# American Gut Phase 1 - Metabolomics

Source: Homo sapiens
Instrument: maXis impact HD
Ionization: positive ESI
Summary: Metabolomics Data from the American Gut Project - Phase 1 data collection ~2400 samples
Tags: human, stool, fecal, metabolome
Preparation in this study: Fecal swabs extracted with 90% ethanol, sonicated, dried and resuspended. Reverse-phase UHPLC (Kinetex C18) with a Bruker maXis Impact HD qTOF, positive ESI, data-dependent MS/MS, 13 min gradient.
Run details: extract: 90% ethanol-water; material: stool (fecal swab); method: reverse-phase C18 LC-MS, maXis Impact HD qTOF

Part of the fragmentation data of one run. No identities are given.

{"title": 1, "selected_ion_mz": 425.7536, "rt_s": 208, "mz": [418.2461, 417.7432, 417.2411, 406.7529, 406.2484, 395.2279, 353.2079, 298.1714, 276.1608, 265.1623, 254.1397, 243.1537, 233.0690, 232.1305, 221.1351, 210.1150, 188.1043, 177.1121, 166.0891, 155.0978, 145.0198, 144.0785, 133.0847, 124.0818, 113.0601, 90.0654, 89.0592, 87.0442], "intensity": [75, 188, 511, 57, 87, 48, 46, 68, 149, 79, 91, 50, 36, 240, 111, 238, 339, 336, 252, 135, 43, 276, 582, 40, 37, 61, 999, 45]}

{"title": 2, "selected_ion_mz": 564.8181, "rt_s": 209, "mz": [562.3397, 556.7999, 556.3072, 554.3417, 553.8293, 545.8268, 545.3210, 521.6479, 512.2806, 474.0464, 437.2468, 395.2202, 368.1173, 331.1725, 316.1847, 305.1526, 287.1480, 262.1299, 261.1318, 217.0973, 195.1276, 177.1120, 175.0794, 173.0761, 155.0721, 133.0883, 89.0597, 87.0450], "intensity": [133, 807, 999, 123, 242, 123, 123, 112, 133, 107, 282, 117, 109, 205, 130, 120, 130, 144, 210, 141, 107, 442, 186, 197, 130, 416, 700, 123]}

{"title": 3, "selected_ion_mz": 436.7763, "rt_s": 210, "mz": [435.2201, 428.7681, 428.2668, 354.2180, 309.1908, 295.6981, 265.1660, 243.1501, 232.1263, 221.1384, 210.1166, 199.1253, 188.1049, 187.0953, 178.1165, 177.1117, 175.0965, 166.0916, 155.0985, 144.0767, 134.0893, 133.0857, 124.0805, 102.0663, 90.0624, 89.0596, 87.0415, 80.0554], "intensity": [471, 71, 115, 31, 48, 45, 62, 98, 47, 305, 93, 155, 201, 34, 44, 528, 65, 218, 185, 228, 45, 821, 93, 43, 69, 999, 31, 54]}

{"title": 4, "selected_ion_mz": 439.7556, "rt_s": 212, "mz": [439.7543, 428.7613, 416.1327, 254.1416, 243.1442, 232.1305, 221.1406, 219.1219, 210.1145, 207.1197, 200.1273, 199.1217, 188.1001, 178.1157, 177.1117, 166.0889, 144.0765, 134.0908, 133.0846, 132.8852, 131.0717, 107.0681, 103.0356, 102.0670, 90.0628, 89.0596, 80.0539], "intensity": [32, 63, 42, 62, 32, 119, 77, 56, 143, 32, 30, 66, 307, 48, 307, 339, 298, 71, 819, 40, 37, 30, 41, 47, 47, 999, 103]}

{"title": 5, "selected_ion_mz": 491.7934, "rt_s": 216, "mz": [491.7910, 489.3188, 484.2846, 483.7802, 483.2780, 481.3024, 480.8073, 473.2962, 472.2887, 461.2638, 439.2510, 276.1524, 265.1663, 254.1441, 243.1564, 232.1322, 221.1385, 219.1202, 211.1322, 210.1188, 188.1031, 177.1129, 166.0902, 144.0772, 134.0907, 133.0853, 90.0651, 89.0596], "intensity": [208, 83, 87, 323, 419, 63, 217, 96, 153, 115, 59, 61, 68, 251, 86, 274, 246, 55, 67, 262, 364, 413, 301, 169, 84, 999, 56, 736]}

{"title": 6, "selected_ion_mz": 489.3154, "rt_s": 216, "mz": [489.3128, 487.7689, 487.3945, 487.2614, 487.2311, 483.7817, 483.2795, 480.8018, 472.7953, 472.2911, 470.2704, 298.1722, 287.1732, 276.1562, 265.1647, 254.1440, 243.1506, 232.1297, 221.1407, 210.1184, 199.1240, 188.1033, 177.1133, 166.0907, 144.0764, 133.0848, 131.0691, 89.0597], "intensity": [109, 130, 106, 117, 163, 256, 400, 335, 139, 282, 103, 143, 100, 174, 161, 184, 150, 235, 237, 219, 113, 388, 596, 256, 144, 999, 123, 723]}

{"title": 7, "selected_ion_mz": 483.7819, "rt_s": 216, "mz": [483.7774, 481.2659, 353.2193, 309.1903, 254.1445, 243.1547, 243.1186, 239.1534, 232.1343, 221.1388, 210.1152, 199.1272, 188.1038, 177.1124, 175.0958, 166.0927, 155.0976, 146.0971, 144.0779, 134.0880, 133.0858, 124.0822, 117.0923, 102.0658, 90.0624, 89.0594, 87.0419, 80.0545], "intensity": [48, 66, 45, 52, 91, 63, 52, 41, 132, 260, 223, 66, 289, 404, 42, 287, 109, 39, 219, 41, 999, 64, 45, 60, 52, 948, 66, 48]}

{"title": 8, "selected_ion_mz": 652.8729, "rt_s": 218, "mz": [645.3611, 644.8659, 644.3637, 641.8624, 633.8788, 633.3734, 600.3361, 525.2897, 481.2459, 463.2489, 437.2296, 404.7400, 394.2285, 393.2173, 349.1846, 331.1722, 316.1912, 287.1464, 265.1669, 244.1260, 243.1179, 239.1530, 219.1167, 201.1127, 177.1076, 133.0852, 89.0585, 80.0567], "intensity": [210, 461, 684, 94, 127, 292, 112, 101, 109, 86, 135, 94, 90, 107, 86, 191, 92, 92, 86, 90, 96, 97, 167, 92, 122, 999, 572, 169]}

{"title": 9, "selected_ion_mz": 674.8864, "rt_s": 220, "mz": [667.3773, 666.8836, 666.3801, 664.8912, 664.4028, 663.8985, 656.3857, 655.3867, 558.3575, 536.8127, 507.2789, 481.2791, 459.2742, 341.1604, 283.1750, 261.1538, 246.0798, 221.1372, 217.1056, 195.1245, 177.1121, 153.0554, 151.0940, 133.0882, 131.0720, 99.0429, 90.0630, 89.0599], "intensity": [114, 509, 692, 155, 157, 143, 112, 136, 133, 128, 105, 209, 185, 164, 157, 105, 114, 216, 150, 119, 338, 128, 109, 963, 109, 176, 143, 999]}

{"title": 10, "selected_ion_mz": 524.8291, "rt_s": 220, "mz": [524.8311, 523.2747, 516.8147, 516.3155, 353.2159, 309.1900, 298.1720, 265.1639, 254.1425, 243.1544, 232.1301, 222.1394, 221.1393, 210.1177, 199.1259, 188.1031, 177.1121, 166.0913, 155.0998, 144.0781, 134.0894, 133.0857, 131.0694, 124.0810, 102.0675, 89.0596, 87.0449, 80.0551], "intensity": [85, 337, 89, 75, 96, 71, 51, 125, 102, 160, 189, 51, 370, 197, 157, 301, 617, 186, 140, 153, 77, 999, 67, 72, 51, 844, 102, 58]}

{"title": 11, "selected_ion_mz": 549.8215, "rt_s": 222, "mz": [549.8228, 546.7906, 538.3388, 527.3084, 295.6895, 283.1791, 276.1567, 265.1693, 254.1444, 243.1504, 239.1442, 232.1341, 221.1394, 210.1163, 199.1275, 188.1030, 178.1174, 177.1116, 166.0934, 144.0782, 135.0887, 134.0881, 133.0853, 117.0902, 102.0668, 90.0634, 89.0593, 87.0469], "intensity": [48, 53, 41, 40, 42, 42, 52, 99, 169, 77, 51, 83, 298, 71, 109, 200, 51, 403, 164, 127, 40, 95, 999, 51, 44, 102, 958, 71]}

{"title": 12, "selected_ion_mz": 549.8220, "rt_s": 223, "mz": [549.8241, 546.8489, 538.3388, 508.5923, 327.1974, 283.1811, 265.1675, 254.1441, 243.1511, 232.1293, 232.0990, 221.1371, 210.1194, 193.0475, 188.1012, 178.1140, 177.1116, 175.0971, 166.0902, 155.0994, 147.0667, 144.0775, 134.0878, 133.0845, 124.0793, 89.0588, 87.0451, 80.0540], "intensity": [66, 63, 60, 54, 67, 65, 57, 82, 106, 159, 48, 155, 221, 58, 119, 73, 409, 110, 213, 60, 49, 190, 71, 999, 51, 765, 94, 77]}

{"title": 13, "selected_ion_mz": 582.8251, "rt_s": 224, "mz": [582.8248, 580.8462, 580.3443, 580.3007, 579.8422, 579.3111, 572.8325, 572.3362, 571.8331, 571.3376, 563.2723, 298.1709, 276.1548, 265.1669, 254.1359, 238.0805, 237.0742, 232.1319, 221.1368, 210.1167, 194.0548, 193.0500, 188.1030, 177.1129, 166.0912, 144.0770, 133.0853, 89.0589], "intensity": [999, 99, 332, 73, 407, 89, 42, 124, 194, 245, 62, 36, 51, 38, 46, 29, 65, 81, 64, 105, 54, 256, 172, 180, 160, 91, 207, 251]}

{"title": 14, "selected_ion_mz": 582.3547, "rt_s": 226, "mz": [580.3433, 580.3010, 579.8419, 579.3226, 571.8357, 571.3344, 309.1914, 265.1643, 243.1529, 221.1395, 199.1264, 190.1213, 178.1165, 177.1125, 175.0956, 168.1092, 155.1014, 146.0936, 134.0898, 133.0855, 131.0716, 124.0797, 117.0913, 111.0714, 102.0678, 89.0594, 87.0419, 80.0549], "intensity": [90, 43, 134, 40, 45, 77, 104, 188, 217, 480, 305, 43, 65, 889, 63, 48, 128, 47, 45, 999, 59, 109, 47, 49, 141, 887, 70, 82]}

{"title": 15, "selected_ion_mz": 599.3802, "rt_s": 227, "mz": [599.3834, 597.3108, 596.8115, 596.3128, 594.3398, 593.8467, 593.3506, 591.3641, 590.8658, 582.3628, 309.1890, 276.1566, 265.1626, 243.1491, 232.1323, 221.1415, 210.1172, 188.0993, 177.1116, 173.0832, 166.0895, 144.0764, 133.0861, 124.0822, 103.0374, 89.0607, 87.0407, 80.0524], "intensity": [337, 155, 194, 139, 129, 198, 761, 422, 579, 155, 171, 155, 210, 141, 208, 173, 348, 238, 999, 131, 244, 300, 973, 192, 178, 644, 210, 187]}

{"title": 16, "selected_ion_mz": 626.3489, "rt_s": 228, "mz": [626.3502, 624.3708, 624.3275, 624.0306, 623.8699, 623.3399, 623.0320, 622.0256, 616.3649, 615.8579, 615.3553, 607.2963, 559.0182, 541.0084, 352.9574, 267.9418, 254.1408, 247.9316, 245.9390, 237.0756, 232.1302, 193.0484, 188.1043, 177.1111, 166.0895, 149.0250, 133.0872, 89.0593], "intensity": [767, 250, 101, 279, 313, 81, 999, 49, 57, 97, 116, 44, 37, 77, 30, 35, 39, 32, 32, 69, 94, 134, 37, 112, 88, 32, 127, 172]}

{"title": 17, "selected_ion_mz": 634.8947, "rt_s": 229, "mz": [634.8948, 633.3399, 632.3709, 631.3827, 631.3505, 626.8829, 353.2191, 295.6917, 276.1585, 254.1420, 252.1253, 243.1488, 235.1163, 232.1340, 230.1477, 222.1407, 221.1394, 210.1150, 188.1030, 177.1120, 166.0902, 155.0987, 144.0770, 134.0892, 133.0857, 90.0612, 89.0589, 87.0425], "intensity": [153, 302, 54, 69, 52, 77, 103, 128, 101, 65, 48, 123, 49, 98, 48, 77, 220, 136, 150, 462, 120, 73, 152, 67, 999, 46, 612, 141]}

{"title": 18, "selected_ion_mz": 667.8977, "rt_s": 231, "mz": [667.9026, 665.9221, 665.4182, 664.3357, 659.8823, 659.3825, 657.9030, 657.4077, 656.9088, 651.3186, 634.3311, 340.2296, 265.1624, 254.1446, 243.1189, 237.0777, 232.1296, 221.1345, 210.1190, 194.0532, 193.0500, 188.1030, 177.1165, 166.0898, 144.0787, 133.0855, 117.0893, 89.0588], "intensity": [999, 204, 317, 62, 212, 369, 129, 168, 157, 126, 60, 68, 75, 56, 54, 162, 167, 96, 55, 77, 181, 102, 237, 83, 94, 471, 65, 751]}

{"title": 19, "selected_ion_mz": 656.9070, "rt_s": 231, "mz": [656.9078, 655.3550, 654.4037, 653.8762, 317.7097, 309.1863, 283.1730, 276.1583, 265.1620, 263.1479, 254.1404, 253.1680, 232.1358, 221.1364, 210.1167, 188.1039, 178.1141, 177.1130, 175.0959, 166.0901, 155.0992, 146.0938, 144.0793, 133.0854, 124.9629, 117.0900, 89.0595, 87.0423], "intensity": [357, 324, 56, 75, 64, 65, 51, 76, 54, 63, 127, 69, 72, 170, 246, 102, 53, 575, 87, 72, 57, 107, 89, 999, 51, 84, 597, 73]}

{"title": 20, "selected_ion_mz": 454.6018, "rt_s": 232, "mz": [452.9153, 452.2264, 342.2088, 265.1602, 257.8171, 254.1426, 243.1507, 232.1360, 221.1405, 210.1190, 199.1250, 188.1022, 178.1167, 177.1127, 168.1059, 166.0935, 155.0985, 146.0950, 144.0746, 133.0854, 131.0713, 124.0791, 111.1154, 102.0660, 90.0622, 89.0592, 87.0428, 80.0547], "intensity": [114, 51, 42, 86, 47, 76, 50, 42, 216, 97, 126, 205, 41, 277, 52, 152, 88, 88, 131, 999, 69, 109, 68, 91, 107, 644, 89, 175]}

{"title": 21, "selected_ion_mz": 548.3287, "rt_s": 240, "mz": [301.8410, 298.1646, 265.1607, 254.1400, 243.1517, 221.1384, 210.1147, 199.1266, 191.7688, 190.1200, 188.0996, 178.1152, 177.1134, 168.1055, 166.0902, 155.1011, 146.0945, 144.0775, 134.0874, 133.0849, 131.0691, 124.0832, 113.0560, 102.0676, 90.0612, 89.0596, 87.0414, 80.0552], "intensity": [56, 50, 68, 72, 73, 246, 89, 98, 49, 95, 80, 77, 509, 152, 112, 118, 181, 167, 64, 730, 61, 44, 64, 106, 75, 999, 47, 44]}

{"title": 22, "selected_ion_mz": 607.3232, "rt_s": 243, "mz": [607.3280, 605.2901, 604.9705, 587.2975, 545.9260, 482.2325, 465.2158, 464.2189, 463.2050, 408.2422, 319.1658, 317.1471, 315.1367, 305.1848, 304.1725, 303.1713, 302.1548, 301.1549, 273.1579, 257.1358, 188.1021, 180.1017, 177.1051, 164.0706, 133.0834, 120.0810, 115.0763, 89.0581], "intensity": [999, 164, 60, 77, 54, 70, 50, 143, 61, 50, 104, 319, 75, 70, 49, 451, 57, 333, 59, 62, 46, 785, 46, 53, 117, 46, 51, 54]}

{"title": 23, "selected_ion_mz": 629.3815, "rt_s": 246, "mz": [629.3763, 627.3792, 627.2629, 623.3636, 622.0344, 353.2205, 309.1863, 287.1703, 276.1603, 265.1613, 243.1530, 233.0699, 232.1332, 221.1379, 215.1320, 210.1187, 199.1261, 190.1264, 188.1019, 177.1122, 173.0806, 166.0899, 155.1008, 146.0935, 133.0857, 124.0803, 102.0682, 89.0584], "intensity": [340, 155, 117, 105, 238, 108, 241, 130, 137, 143, 331, 110, 153, 423, 155, 155, 340, 105, 170, 754, 110, 245, 168, 218, 949, 123, 265, 999]}

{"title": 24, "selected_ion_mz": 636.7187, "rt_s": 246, "mz": [635.0709, 628.3715, 621.2841, 593.3409, 591.3026, 589.3702, 485.2581, 468.2487, 467.1896, 389.1940, 361.2004, 344.1731, 320.1818, 309.1877, 285.1648, 254.1407, 251.8112, 221.1379, 189.7709, 188.1010, 177.1126, 146.0921, 145.8624, 134.0889, 133.0854, 117.0900, 89.0595, 87.0428], "intensity": [96, 134, 111, 139, 121, 99, 119, 230, 94, 94, 109, 96, 101, 131, 195, 180, 109, 296, 94, 177, 470, 286, 104, 149, 898, 114, 999, 152]}

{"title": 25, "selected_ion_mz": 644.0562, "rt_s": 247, "mz": [623.3661, 480.5633, 460.2800, 415.9905, 393.1237, 377.2186, 363.1171, 316.8575, 301.1077, 276.1578, 265.1684, 252.2174, 243.1550, 232.1324, 221.1405, 199.1253, 188.1087, 177.1128, 155.1085, 155.0914, 134.0900, 133.0857, 124.0814, 117.0916, 113.0540, 102.0669, 89.0583, 80.0530], "intensity": [111, 98, 107, 113, 107, 126, 96, 96, 89, 120, 165, 120, 139, 100, 313, 215, 163, 531, 104, 124, 118, 999, 385, 109, 91, 104, 668, 111]}

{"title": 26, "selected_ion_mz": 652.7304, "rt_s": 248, "mz": [650.3610, 397.2426, 353.2132, 309.1948, 301.8427, 298.1721, 265.1648, 263.1469, 256.1644, 243.1538, 222.1480, 221.1384, 219.1210, 199.1269, 188.1012, 177.1120, 175.0973, 168.1055, 155.1008, 146.0939, 144.0779, 134.0867, 133.0855, 124.0833, 111.0731, 102.0646, 89.0592, 87.0426], "intensity": [97, 88, 79, 86, 83, 85, 129, 71, 86, 358, 75, 420, 83, 398, 118, 909, 72, 104, 188, 263, 150, 81, 999, 83, 79, 72, 832, 163]}

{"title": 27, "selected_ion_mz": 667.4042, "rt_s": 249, "mz": [665.7253, 665.3711, 664.2731, 540.2065, 353.2197, 309.1895, 268.1242, 265.1635, 243.1527, 232.1244, 221.1378, 210.1201, 207.1126, 199.1268, 190.1169, 188.1064, 177.1127, 166.0910, 164.0968, 155.0994, 146.0905, 144.0771, 133.0868, 131.0723, 124.0807, 89.0585, 87.0427, 80.0537], "intensity": [89, 202, 113, 85, 96, 96, 91, 283, 248, 85, 579, 142, 89, 631, 105, 191, 929, 222, 98, 207, 157, 148, 999, 205, 235, 760, 120, 209]}

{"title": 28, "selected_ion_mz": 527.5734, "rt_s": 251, "mz": [525.2902, 513.2804, 416.7165, 273.1694, 270.8955, 243.1476, 221.1428, 219.1135, 199.1248, 188.1036, 187.1501, 177.1132, 175.1015, 168.1078, 166.0896, 165.0827, 155.0995, 149.0941, 146.0929, 144.0778, 133.0849, 128.9887, 124.0795, 102.0677, 91.0724, 89.0592, 87.0416, 80.0549], "intensity": [179, 185, 120, 103, 123, 146, 431, 144, 114, 331, 167, 659, 105, 396, 185, 144, 351, 123, 170, 170, 999, 103, 469, 472, 138, 697, 252, 108]}

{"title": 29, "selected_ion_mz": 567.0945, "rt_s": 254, "mz": [565.2983, 535.2986, 508.7923, 477.0617, 353.2161, 339.7234, 325.1183, 309.1948, 280.1750, 254.1420, 252.1712, 243.1512, 221.1385, 199.1278, 191.7686, 178.1126, 177.1121, 168.1060, 155.1018, 152.0609, 146.0947, 133.0847, 133.0364, 124.0816, 117.0913, 102.0683, 89.0579, 80.0516], "intensity": [159, 146, 169, 166, 142, 139, 149, 284, 132, 183, 139, 163, 295, 311, 129, 152, 786, 301, 396, 149, 234, 819, 135, 935, 224, 237, 999, 135]}

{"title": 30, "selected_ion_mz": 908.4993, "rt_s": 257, "mz": [908.5080, 906.3256, 875.5150, 841.2981, 810.3765, 745.4307, 707.4003, 691.4023, 493.5039, 485.2235, 470.7310, 442.2259, 419.1837, 367.1401, 307.2072, 279.1244, 261.1043, 247.1133, 241.1513, 233.1453, 217.1623, 217.0948, 191.1085, 181.1037, 169.1063, 161.0614, 151.1081, 123.0472], "intensity": [999, 83, 96, 81, 79, 79, 90, 217, 96, 77, 92, 90, 85, 96, 90, 103, 94, 116, 92, 79, 134, 145, 112, 77, 83, 81, 88, 77]}

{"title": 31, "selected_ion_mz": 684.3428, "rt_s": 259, "mz": [684.3326, 682.2260, 680.9033, 651.3143, 650.3098, 649.3002, 636.0239, 561.2280, 433.2072, 389.1849, 380.1802, 376.2269, 360.1790, 353.2042, 327.1886, 323.1665, 323.1363, 321.1636, 309.1484, 261.1352, 227.8153, 217.1094, 207.0681, 177.1169, 173.0807, 165.0935, 155.0711, 133.0849], "intensity": [439, 201, 169, 280, 386, 396, 174, 227, 634, 196, 196, 217, 180, 185, 174, 243, 174, 275, 201, 523, 185, 888, 296, 592, 999, 164, 576, 248]}

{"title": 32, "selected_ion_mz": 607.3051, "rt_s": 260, "mz": [607.3088, 605.3038, 591.3055, 590.3042, 589.3030, 466.2370, 465.2263, 464.2215, 421.2408, 405.2093, 393.1976, 346.1913, 333.1806, 305.1516, 302.1573, 301.1537, 299.1413, 291.1695, 287.1371, 273.1662, 227.1243, 188.1030, 180.0985, 177.1077, 166.0879, 148.0739, 146.0907, 133.0868], "intensity": [413, 98, 110, 270, 999, 112, 176, 197, 137, 141, 113, 143, 96, 130, 99, 496, 188, 354, 98, 112, 137, 113, 300, 120, 443, 132, 87, 109]}

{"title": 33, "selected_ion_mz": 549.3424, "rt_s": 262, "mz": [549.3412, 547.3270, 547.2725, 469.2453, 426.2712, 425.2624, 422.2433, 315.0728, 307.6989, 306.6805, 302.1903, 301.1862, 300.1823, 299.1768, 269.1257, 251.0739, 240.1642, 225.1374, 221.1328, 177.1102, 155.0985, 133.0851, 131.0711, 124.0803, 102.0660, 89.0582, 87.0446, 80.0548], "intensity": [506, 553, 53, 62, 191, 127, 67, 53, 47, 48, 66, 246, 737, 999, 76, 45, 55, 47, 71, 188, 121, 398, 91, 142, 75, 246, 93, 152]}

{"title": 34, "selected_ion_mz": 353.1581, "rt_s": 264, "mz": [353.1601, 323.0194, 319.1863, 313.0850, 312.1508, 305.9044, 300.0712, 295.1519, 294.1414, 293.1387, 291.0659, 284.1754, 271.1168, 235.1348, 233.1207, 230.1328, 228.0761, 208.1065, 175.1101, 172.1232, 163.0764, 151.1494, 147.1141, 132.0927, 131.0676, 109.0938, 83.0503, 79.0506], "intensity": [999, 42, 53, 55, 64, 73, 42, 89, 71, 218, 48, 62, 39, 399, 74, 51, 42, 39, 140, 39, 51, 51, 39, 39, 41, 44, 57, 50]}

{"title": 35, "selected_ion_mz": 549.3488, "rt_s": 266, "mz": [549.3431, 547.3317, 546.1885, 487.2767, 485.2647, 425.2712, 424.2599, 423.2645, 361.2023, 301.1915, 300.1808, 299.1760, 298.1632, 271.1464, 271.1197, 241.9347, 241.1739, 240.1602, 227.1526, 226.1446, 225.1400, 179.8838, 164.0742, 133.0830, 132.1041, 102.0671, 89.0599, 87.0425], "intensity": [942, 99, 48, 43, 36, 187, 135, 36, 57, 95, 715, 999, 46, 68, 48, 38, 46, 35, 41, 59, 91, 40, 53, 56, 34, 53, 66, 40]}

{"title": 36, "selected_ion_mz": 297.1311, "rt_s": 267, "mz": [297.1349, 295.1919, 295.1511, 293.2663, 281.1598, 277.2128, 253.0058, 237.1154, 235.1285, 233.0626, 225.0490, 195.1383, 185.1545, 176.1115, 135.1216, 124.0745, 123.1155, 95.0850], "intensity": [999, 41, 46, 53, 44, 44, 55, 118, 39, 52, 42, 53, 31, 42, 52, 53, 44, 260]}

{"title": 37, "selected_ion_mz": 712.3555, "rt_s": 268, "mz": [712.3511, 613.2867, 595.3303, 594.3373, 593.3396, 593.2673, 592.3276, 591.3114, 470.2603, 469.2569, 468.2477, 421.1779, 420.1772, 345.1761, 344.1722, 343.1676, 291.1704, 282.0954, 271.1413, 252.1098, 251.1126, 250.1064, 238.1287, 220.9316, 208.0918, 207.1223, 206.1167, 166.0895], "intensity": [64, 41, 49, 302, 999, 47, 47, 60, 58, 193, 203, 53, 200, 140, 495, 318, 54, 43, 47, 54, 70, 308, 40, 48, 46, 85, 49, 51]}

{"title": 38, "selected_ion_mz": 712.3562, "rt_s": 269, "mz": [709.4088, 656.4105, 595.3115, 594.3279, 593.3309, 591.3132, 469.2561, 469.2196, 465.2167, 420.1832, 390.1963, 345.1746, 344.1726, 343.1693, 342.1955, 325.1564, 317.1423, 298.1256, 286.1256, 285.1573, 251.1147, 250.1071, 208.1120, 146.0839, 133.0848, 89.0603, 87.0366, 80.0568], "intensity": [97, 83, 115, 475, 999, 136, 210, 111, 81, 85, 95, 125, 422, 247, 76, 141, 83, 78, 88, 180, 131, 311, 76, 198, 85, 145, 88, 102]}

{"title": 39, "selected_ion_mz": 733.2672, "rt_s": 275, "mz": [733.2693, 731.7309, 731.2849, 723.4026, 689.3441, 653.3132, 611.2572, 554.9998, 549.0726, 467.2663, 450.2426, 436.1712, 431.2122, 418.5094, 395.1638, 393.2211, 386.0971, 385.1032, 301.1631, 301.1210, 289.1441, 273.0817, 205.0780, 179.1396, 179.0775, 134.0884, 133.0893, 89.0599], "intensity": [999, 64, 55, 45, 46, 50, 62, 45, 50, 46, 50, 57, 45, 48, 45, 53, 57, 49, 57, 55, 45, 52, 48, 50, 48, 45, 84, 151]}

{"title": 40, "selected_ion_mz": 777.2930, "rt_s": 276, "mz": [777.2935, 775.4095, 774.4313, 773.3387, 756.3065, 710.9164, 622.0281, 603.3391, 518.7411, 484.2462, 482.2329, 462.2562, 426.5201, 419.2245, 386.0960, 385.0916, 360.0842, 322.0743, 301.1517, 288.1669, 250.1693, 233.0877, 215.0302, 193.0459, 177.1104, 175.1028, 149.0237, 133.0822], "intensity": [999, 62, 61, 48, 46, 44, 44, 51, 46, 52, 44, 40, 40, 47, 90, 61, 46, 43, 73, 42, 53, 43, 70, 50, 93, 60, 53, 72]}

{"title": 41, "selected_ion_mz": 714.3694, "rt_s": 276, "mz": [714.3627, 618.3628, 596.3488, 595.3475, 593.3353, 593.2720, 471.2684, 470.2683, 422.1927, 385.0905, 358.1747, 347.1834, 346.1837, 345.1763, 344.1748, 343.1696, 297.1095, 285.1588, 251.1151, 250.1094, 180.1046, 177.1109, 172.0735, 146.0995, 133.0847, 124.0792, 89.0613, 87.0418], "intensity": [133, 115, 374, 999, 315, 131, 137, 483, 255, 104, 102, 193, 126, 377, 250, 182, 206, 122, 319, 634, 175, 126, 160, 102, 252, 142, 171, 117]}

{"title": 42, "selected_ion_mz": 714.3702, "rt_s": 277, "mz": [714.3652, 654.2076, 597.3605, 596.3518, 595.3476, 594.3292, 593.3296, 471.2707, 470.2610, 422.1895, 395.2294, 376.2019, 346.1852, 345.1795, 344.1838, 293.1880, 251.1123, 250.1070, 243.1514, 225.1440, 199.1221, 190.1150, 166.0879, 146.0974, 133.0850, 124.0821, 89.0585, 87.0380], "intensity": [112, 49, 46, 489, 999, 115, 149, 82, 182, 219, 38, 65, 103, 221, 39, 111, 117, 403, 62, 44, 87, 48, 65, 73, 261, 61, 68, 62]}

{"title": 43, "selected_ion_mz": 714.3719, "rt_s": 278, "mz": [714.3661, 597.3600, 596.3525, 595.3479, 594.3356, 593.3354, 470.2660, 423.1944, 422.1938, 377.2043, 376.1999, 345.1817, 344.1679, 343.1651, 297.1049, 293.1862, 285.1623, 270.8423, 252.1175, 251.1145, 250.1089, 232.1313, 221.1394, 206.1138, 166.0844, 133.0875, 124.0804, 80.0538], "intensity": [69, 110, 470, 999, 130, 163, 327, 56, 392, 71, 112, 253, 97, 67, 125, 103, 66, 57, 61, 197, 434, 65, 59, 79, 60, 106, 51, 74]}

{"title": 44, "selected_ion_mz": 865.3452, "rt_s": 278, "mz": [865.3434, 863.4135, 862.4039, 861.3820, 825.4225, 750.3023, 719.2703, 655.2898, 648.3876, 598.5281, 567.3266, 561.2906, 557.3011, 531.6614, 507.2821, 479.2549, 431.1252, 430.1194, 419.2942, 386.0956, 365.1926, 343.2525, 289.1662, 274.1820, 237.0791, 232.1196, 221.1407, 157.0647], "intensity": [999, 33, 34, 92, 32, 41, 38, 32, 32, 34, 36, 49, 33, 32, 43, 31, 52, 100, 38, 103, 34, 39, 32, 31, 42, 31, 32, 31]}

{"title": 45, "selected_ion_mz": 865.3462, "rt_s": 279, "mz": [865.3453, 863.4831, 863.3904, 862.4129, 861.3962, 772.2808, 737.3820, 678.2100, 550.2899, 441.9158, 434.9981, 430.1202, 386.1025, 385.8379, 385.1744, 363.1393, 299.1354, 253.1150, 249.1697, 220.1239, 214.1127, 194.0534, 193.0460, 189.0854, 187.0975, 117.0916, 117.0689, 102.0675], "intensity": [999, 41, 49, 51, 36, 37, 40, 44, 35, 36, 54, 41, 44, 42, 35, 59, 37, 35, 40, 68, 33, 39, 46, 39, 40, 38, 56, 41]}

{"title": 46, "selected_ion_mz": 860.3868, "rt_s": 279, "mz": [857.4960, 857.4009, 857.3010, 846.4175, 843.4086, 748.3687, 697.3117, 637.5140, 633.2803, 570.2541, 487.0404, 473.1368, 452.2036, 429.1317, 410.9655, 409.2407, 386.0923, 385.0905, 341.0668, 332.2042, 301.1533, 241.1515, 193.0465, 177.1145, 149.0273, 134.0843, 89.0610, 87.0446], "intensity": [102, 153, 119, 109, 105, 102, 129, 119, 153, 122, 119, 112, 105, 320, 150, 143, 122, 999, 190, 119, 150, 122, 156, 163, 109, 214, 231, 129]}

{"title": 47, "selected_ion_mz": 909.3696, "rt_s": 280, "mz": [909.3737, 907.4341, 906.5331, 906.4016, 893.5029, 892.5190, 732.7029, 694.3995, 692.3833, 675.3884, 657.3826, 474.1396, 405.2178, 386.0932, 385.0974, 307.8388, 303.1451, 263.1308, 243.1060, 219.1028, 215.0334, 213.1128, 205.0928, 193.0858, 193.0476, 150.1028, 145.1004, 142.9404], "intensity": [999, 77, 71, 72, 129, 212, 53, 82, 49, 76, 79, 47, 81, 49, 110, 55, 53, 54, 62, 67, 61, 91, 52, 107, 58, 59, 58, 53]}

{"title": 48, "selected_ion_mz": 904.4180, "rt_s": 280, "mz": [904.4215, 900.9128, 887.3805, 829.3036, 611.3105, 604.9963, 519.2529, 474.1606, 473.1455, 467.1986, 431.1532, 431.1241, 429.1118, 387.2234, 386.0930, 385.0963, 385.0654, 321.1333, 303.1695, 301.1528, 297.0398, 199.0794, 193.0504, 169.0928, 133.0909, 126.0900, 119.1119, 105.0702], "intensity": [999, 163, 176, 244, 185, 167, 172, 149, 235, 185, 181, 199, 217, 185, 316, 402, 181, 163, 199, 190, 208, 167, 240, 190, 448, 176, 217, 172]}

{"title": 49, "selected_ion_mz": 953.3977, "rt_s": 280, "mz": [953.3954, 950.4677, 950.4229, 949.4901, 949.4451, 947.4890, 931.0507, 917.0596, 897.2972, 890.3531, 658.7054, 523.2589, 416.2032, 410.2456, 406.1132, 390.8039, 387.0828, 386.0928, 385.0896, 349.1555, 297.0365, 243.1518, 221.1436, 193.0517, 171.1108, 149.0234, 133.0992, 80.0552], "intensity": [999, 57, 83, 80, 156, 59, 56, 50, 56, 66, 64, 61, 80, 59, 52, 61, 57, 144, 82, 68, 57, 47, 78, 68, 49, 47, 61, 80]}

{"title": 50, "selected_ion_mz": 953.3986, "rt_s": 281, "mz": [953.3973, 951.4468, 950.5364, 949.5156, 949.4502, 948.8293, 948.4787, 937.4809, 915.2220, 792.9144, 772.8648, 766.9772, 761.3525, 698.8510, 649.3348, 595.3239, 449.1382, 443.1732, 391.4683, 386.0997, 385.0883, 368.1122, 350.0050, 342.0775, 310.1031, 254.0722, 151.0764, 82.0367], "intensity": [999, 56, 64, 103, 163, 85, 66, 62, 76, 60, 70, 54, 54, 54, 54, 70, 56, 70, 70, 111, 120, 70, 56, 80, 58, 64, 62, 58]}

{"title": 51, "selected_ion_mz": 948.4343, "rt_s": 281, "mz": [948.4460, 945.2958, 944.5886, 931.9344, 817.3483, 809.3619, 798.3072, 699.3624, 639.3223, 545.2657, 510.1385, 498.1931, 481.7133, 451.2043, 444.0554, 409.1704, 394.9677, 385.0886, 359.0819, 285.1071, 237.1219, 233.9951, 225.1602, 219.1293, 219.0645, 193.0482, 164.0777, 133.0865], "intensity": [999, 265, 398, 265, 256, 283, 256, 265, 292, 248, 274, 248, 248, 300, 256, 256, 274, 619, 274, 292, 239, 256, 433, 318, 239, 592, 513, 504]}
